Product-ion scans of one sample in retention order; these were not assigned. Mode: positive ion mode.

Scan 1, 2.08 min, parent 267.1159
mz,intensity
115.023,100
251.122,80
133.041,77
120.050,72
111.053,57
150.993,55
116.068,35
153.155,34
164.120,31
131.071,19

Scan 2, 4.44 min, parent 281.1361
mz,intensity
231.145,100
255.032,92
130.055,85
213.098,85
120.050,80
150.050,78
206.055,78
114.989,76
202.027,68
152.080,65
111.060,60
159.147,58
193.083,58
158.067,48
198.960,38

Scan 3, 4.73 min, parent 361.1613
mz,intensity
133.056,100
110.065,97
123.061,81
227.174,81
246.075,81
225.111,80
218.115,75
229.083,73
271.079,71
275.942,71
342.263,70
140.069,62
178.117,57
246.982,56
108.842,52
135.958,46
275.204,46
343.251,46

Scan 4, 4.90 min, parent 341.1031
mz,intensity
175.104,100
123.117,99
231.116,95
110.986,90
113.030,90
242.027,88
135.101,86
157.094,85
113.057,84
234.138,84
215.114,81
95.087,74
162.060,74
99.060,72
95.081,70
157.062,67
98.978,63
338.186,58
258.064,56
122.097,54
181.019,54
99.054,52
98.985,49

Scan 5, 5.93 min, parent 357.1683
mz,intensity
133.093,100
214.984,89
128.078,85
215.002,80
298.203,74
294.900,73
125.098,71
209.966,68
240.124,66
109.094,60
131.020,59
102.041,56
97.067,52
153.061,51
187.041,48
97.060,46
139.071,42

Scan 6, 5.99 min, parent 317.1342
mz,intensity
278.088,100
212.227,91
228.152,74
187.093,47
157.126,43
180.951,16

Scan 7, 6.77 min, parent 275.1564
mz,intensity
153.053,100
212.060,86
273.059,85
102.041,79
241.050,62
246.085,56
190.032,53
174.063,50
144.990,49
257.187,44
143.085,40
272.891,32
129.000,31
209.111,28
105.999,25

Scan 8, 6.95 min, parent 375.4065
mz,intensity
123.124,100
201.107,79
225.054,76
122.990,73
235.082,66
270.954,65
275.067,61
193.083,59
265.110,52
213.061,49
317.184,48
200.100,44
300.841,26

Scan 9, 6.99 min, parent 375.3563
mz,intensity
225.178,100
234.080,81
310.926,78
123.096,77
116.075,71
245.030,67
357.024,65
274.131,55
113.030,52
149.010,49
271.079,48
209.185,19

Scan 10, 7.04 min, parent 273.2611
mz,intensity
117.042,100
130.940,48
250.981,40

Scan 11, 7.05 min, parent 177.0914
mz,intensity
102.041,100
119.043,79
104.903,72
137.838,17
121.152,14

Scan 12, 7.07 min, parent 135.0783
mz,intensity
120.677,100
120.684,100
120.670,71

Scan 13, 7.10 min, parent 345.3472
mz,intensity
240.242,100
188.094,66
212.801,66
230.084,66
100.074,62
252.150,62
217.075,59
163.105,58
171.134,58
200.918,55
100.068,47
343.169,43
222.044,43
157.907,40
173.026,40
100.081,38
131.078,38
240.202,36

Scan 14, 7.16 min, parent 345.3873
mz,intensity
100.074,100
105.092,86
230.074,86
100.068,82
137.057,82
124.127,80
181.104,80
261.000,79
241.030,64
136.092,62
99.124,58
211.146,58
100.081,57
180.951,57
118.075,55
132.084,49
233.080,49
173.092,48
156.085,43
99.130,40
311.262,40
99.117,36

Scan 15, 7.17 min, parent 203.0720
mz,intensity
186.139,100
99.928,83
99.935,64
99.922,49
99.941,32
99.947,13
99.916,11

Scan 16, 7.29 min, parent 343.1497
mz,intensity
95.081,100
95.087,100
109.008,84
231.174,83
183.127,76
182.947,73
135.078,70
244.057,70
265.193,67
184.039,66
235.131,58
275.109,58
276.132,58
95.093,55
240.232,55
165.000,48
95.075,47
205.153,41
227.031,35

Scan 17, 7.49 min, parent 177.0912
mz,intensity
121.075,100

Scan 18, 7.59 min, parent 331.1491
mz,intensity
225.064,100
100.024,80
136.114,67
100.017,63
105.046,63
191.093,51
100.030,49
100.011,22
100.036,21
185.006,16
148.081,15
100.043,12
297.775,11

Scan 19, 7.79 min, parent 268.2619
mz,intensity
173.084,100
143.092,99
143.115,81
254.282,54
95.038,29
95.031,20
95.044,16

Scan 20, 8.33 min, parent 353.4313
mz,intensity
164.112,100
95.050,85
150.089,72
95.056,62
95.044,53
145.097,49
95.062,28
184.954,19
95.068,15
95.038,12
124.992,12

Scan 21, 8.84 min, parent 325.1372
mz,intensity
257.126,100
120.084,95
156.800,93
228.161,85
285.917,55
123.082,51
97.092,35
97.098,34
205.071,26
97.085,16
97.104,15

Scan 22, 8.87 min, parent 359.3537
mz,intensity
135.078,100
142.084,76
155.095,67
199.983,64
325.209,64
327.136,53
172.016,51
148.073,48
214.063,47
308.869,37
227.002,31

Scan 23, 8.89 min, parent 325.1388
mz,intensity
168.099,100
105.072,97
112.093,88
245.110,83
107.047,69
109.087,65
131.093,51
109.001,31

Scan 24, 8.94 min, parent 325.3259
mz,intensity
210.878,100
230.094,92
175.104,87

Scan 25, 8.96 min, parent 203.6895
mz,intensity
148.042,100
148.034,92
119.077,62
148.050,50
119.070,42
119.084,35
124.992,31
148.027,31
189.875,31

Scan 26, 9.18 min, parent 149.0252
mz,intensity
124.935,100

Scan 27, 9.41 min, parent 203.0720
mz,intensity
172.950,100
150.050,19

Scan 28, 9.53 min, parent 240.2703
mz,intensity
118.047,100
145.074,98
122.983,93
205.090,91
177.101,88
138.070,87
131.945,74
144.097,74
135.042,67
158.075,65
117.076,60
136.062,59
177.169,56
162.052,55
208.084,55
223.086,45
156.824,43

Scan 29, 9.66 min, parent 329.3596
mz,intensity
187.119,100
116.143,75
187.163,69
107.014,66
177.093,63
199.148,53
130.048,51
197.119,47
194.108,40
159.147,38
159.171,38
166.923,38
159.091,31
117.985,28

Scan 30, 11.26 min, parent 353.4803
mz,intensity
119.084,100
224.045,100
147.132,75
169.940,72
254.019,65
222.015,55
291.192,54
269.086,52
282.021,52
285.037,48
190.997,45
222.044,42

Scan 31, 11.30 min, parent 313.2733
mz,intensity
133.049,100
121.089,92
133.959,82
226.208,55
109.101,49

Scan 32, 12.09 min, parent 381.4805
mz,intensity
180.080,100
163.210,12

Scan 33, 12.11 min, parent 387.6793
mz,intensity
149.017,100
158.994,87
184.997,87
97.098,81
211.017,77
241.000,75
97.092,73
208.964,66
195.082,61
199.023,60
256.078,52
97.104,43
97.085,30
324.350,22

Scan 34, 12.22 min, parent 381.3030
mz,intensity
126.145,100
215.198,81
135.130,53
103.134,52
327.791,49
366.410,44
195.224,25

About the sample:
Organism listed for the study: Fungi
MS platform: micrOTOF
Preparation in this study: Crude extracts of fungal pure cultures analysed by UPLC-HR-ESI-MS/MS on a micrOTOF instrument.
Material: crude extract of pure culture
Method: UPLC-HR-ESI-MS/MS micrOTOF
Setting: root endosphere of plants, Europe
Project: Metabolomics-based chemotaxonomy of root endophytic fungi - UPLC-HR-ESI-MS/MS dataset
MassIVE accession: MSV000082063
